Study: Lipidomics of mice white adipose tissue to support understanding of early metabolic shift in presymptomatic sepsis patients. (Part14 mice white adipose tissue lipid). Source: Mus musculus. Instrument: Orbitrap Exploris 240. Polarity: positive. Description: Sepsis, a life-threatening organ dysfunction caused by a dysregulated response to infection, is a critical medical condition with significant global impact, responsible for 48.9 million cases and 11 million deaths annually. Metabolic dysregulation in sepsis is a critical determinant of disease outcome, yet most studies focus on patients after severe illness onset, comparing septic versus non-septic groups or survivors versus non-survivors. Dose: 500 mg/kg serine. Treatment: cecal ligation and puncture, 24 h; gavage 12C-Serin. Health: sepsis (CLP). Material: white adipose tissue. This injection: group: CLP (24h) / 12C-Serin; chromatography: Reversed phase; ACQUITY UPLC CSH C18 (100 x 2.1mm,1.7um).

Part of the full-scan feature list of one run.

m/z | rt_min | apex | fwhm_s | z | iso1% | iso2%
954.848 | 16.73 | 1.0e6 | 3 | 1 | 68 | -
992.746 | 16.73 | 5.3e5 | 7 | - | - | -
440.358 | 16.73 | 2.3e5 | 51 | - | - | -
933.790 | 16.75 | 2.0e6 | 5 | 1 | 69 | 23
949.754 | 16.75 | 1.1e6 | 7 | 1 | 62 | -
681.484 | 16.75 | 2.9e5 | 9 | - | - | -
965.727 | 16.75 | 2.3e5 | 3 | - | - | -
556.442 | 16.75 | 2.1e5 | 257 | - | - | -
1286.359 | 16.77 | 3.3e5 | 3 | 2 | 104 | -
864.801 | 16.83 | 8.1e5 | 7 | 1 | 60 | -
890.817 | 16.84 | 2.0e6 | 5 | 1 | 56 | -
916.832 | 16.84 | 1.1e6 | 6 | 1 | 66 | -
895.773 | 16.84 | 9.6e5 | 5 | 1 | 71 | 22
911.747 | 16.84 | 5.1e5 | 5 | 1 | 65 | 24
921.788 | 16.84 | 5.1e5 | 6 | 1 | 69 | 24
869.757 | 16.84 | 4.4e5 | 5 | 1 | 69 | 23
838.785 | 16.84 | 3.9e5 | 9 | 1 | 58 | -
937.762 | 16.84 | 3.1e5 | 6 | 1 | 68 | 26
705.583 | 16.84 | 2.1e5 | 135 | - | - | -
843.742 | 16.84 | 2.1e5 | 7 | 1 | 76 | -
973.899 | 16.86 | 3.9e5 | 6 | - | - | -
1323.369 | 16.86 | 2.2e5 | 3 | 2 | 118 | -
925.762 | 16.97 | 1.7e6 | 5 | 1 | 68 | 26
986.911 | 16.97 | 1.7e6 | 5 | 1 | 75 | 29
935.804 | 16.97 | 1.4e6 | 5 | 1 | 60 | 22
951.778 | 16.97 | 7.1e5 | 6 | 1 | 67 | 30
972.896 | 16.97 | 6.4e5 | 5 | 1 | 74 | -
934.879 | 16.98 | 2.8e6 | 4 | 1 | 63 | 23
883.772 | 16.98 | 1.8e6 | 4 | 1 | 63 | 18
946.880 | 16.98 | 1.8e6 | 5 | 1 | 61 | 25
920.864 | 16.98 | 8.9e5 | 4 | 1 | 55 | 25
899.745 | 16.98 | 8.0e5 | 4 | 1 | 66 | 23
958.878 | 16.98 | 5.7e5 | 5 | - | - | -
956.864 | 16.98 | 5.0e5 | 5 | 1 | 90 | -
945.860 | 16.98 | 2.6e5 | 5 | - | - | -
894.850 | 16.98 | 2.5e5 | 5 | 1 | 54 | -
1012.926 | 16.98 | 2.5e5 | 4 | 1 | 86 | 33
852.801 | 16.99 | 1.0e6 | 5 | 1 | 64 | 17
908.863 | 16.99 | 7.0e5 | 5 | 1 | 59 | 19
857.757 | 16.99 | 4.5e5 | 5 | 1 | 60 | 25
932.864 | 17.22 | 3.6e5 | 5 | 1 | 65 | -
906.848 | 17.22 | 3.6e5 | 4 | 1 | 61 | -
880.833 | 17.24 | 7.0e5 | 5 | 1 | 52 | 20
885.789 | 17.24 | 3.3e5 | 5 | 1 | 63 | -
936.895 | 17.25 | 4.0e5 | 5 | 1 | 56 | 20
900.802 | 17.36 | 4.1e5 | 3 | 1 | 52 | -
874.785 | 17.36 | 4.0e5 | 3 | 1 | 59 | -
898.785 | 17.36 | 3.4e5 | 3 | 1 | 66 | -
872.770 | 17.36 | 3.0e5 | 3 | 1 | 56 | -
902.814 | 17.36 | 2.7e5 | 3 | - | - | -
908.864 | 17.48 | 4.1e5 | 5 | 1 | 67 | 20
964.926 | 17.48 | 2.7e5 | 5 | 1 | 66 | -
900.801 | 17.68 | 4.9e5 | 3 | 1 | 64 | -
874.785 | 17.68 | 4.7e5 | 3 | 1 | 50 | -
898.784 | 17.68 | 4.6e5 | 3 | 1 | 52 | -
872.770 | 17.68 | 3.6e5 | 3 | 1 | 53 | -
902.814 | 17.68 | 3.3e5 | 5 | - | - | -
930.847 | 17.68 | 2.9e5 | 3 | - | - | -
956.863 | 17.68 | 2.7e5 | 5 | - | - | -
928.833 | 17.68 | 2.6e5 | 3 | - | - | -
876.799 | 17.68 | 2.3e5 | 3 | - | - | -
900.801 | 17.77 | 3.0e5 | 3 | - | - | -
898.784 | 17.77 | 2.7e5 | 3 | 1 | 60 | -
900.801 | 18.79 | 8.5e5 | 4 | - | - | -
874.785 | 18.79 | 7.6e5 | 3 | 1 | 57 | -
898.785 | 18.79 | 6.8e5 | 3 | - | - | -
872.770 | 18.79 | 6.2e5 | 3 | - | - | -
902.815 | 18.79 | 5.7e5 | 3 | - | - | -
202.078 | 18.88 | 2.0e6 | 3 | 1 | 8 | -
203.086 | 18.88 | 3.7e5 | 3 | - | - | -
781.578 | 18.88 | 3.7e5 | 3 | - | - | -
774.691 | 18.88 | 3.0e5 | 131 | - | - | -
740.221 | 18.88 | 2.5e5 | 7 | - | - | -
473.377 | 18.88 | 2.4e5 | 162 | - | - | -
818.598 | 18.88 | 2.4e5 | 3 | - | - | -
758.222 | 18.88 | 2.2e5 | 4 | - | - | -
835.616 | 18.88 | 2.2e5 | 4 | - | - | -
558.422 | 18.88 | 2.1e5 | 255 | - | - | -
287.200 | 18.88 | 2.0e5 | 9 | - | - | -
496.421 | 18.88 | 2.0e5 | 256 | - | - | -
710.395 | 18.88 | 2.0e5 | 172 | - | - | -
900.800 | 18.90 | 5.3e5 | 4 | - | - | -
874.785 | 18.90 | 5.1e5 | 3 | - | - | -
872.770 | 18.90 | 5.0e5 | 3 | - | - | -
488.301 | 18.90 | 2.3e5 | 3 | - | - | -
900.801 | 18.96 | 3.8e5 | 4 | - | - | -
874.785 | 18.96 | 3.4e5 | 3 | - | - | -
898.785 | 18.96 | 3.1e5 | 6 | - | - | -
902.814 | 18.96 | 2.7e5 | 3 | - | - | -
872.771 | 18.96 | 2.6e5 | 3 | - | - | -
548.504 | 18.99 | 2.5e5 | 205 | - | - | -
874.785 | 19.05 | 1.4e6 | 3 | - | - | -
900.800 | 19.05 | 1.3e6 | 4 | - | - | -
898.785 | 19.05 | 1.2e6 | 4 | - | - | -
902.815 | 19.05 | 7.5e5 | 4 | - | - | -
872.770 | 19.16 | 9.5e5 | 4 | 1 | 48 | -
900.800 | 19.16 | 9.2e5 | 5 | - | - | -
874.785 | 19.16 | 9.1e5 | 3 | - | - | -
898.785 | 19.16 | 8.1e5 | 4 | - | - | -
902.815 | 19.16 | 5.4e5 | 6 | - | - | -
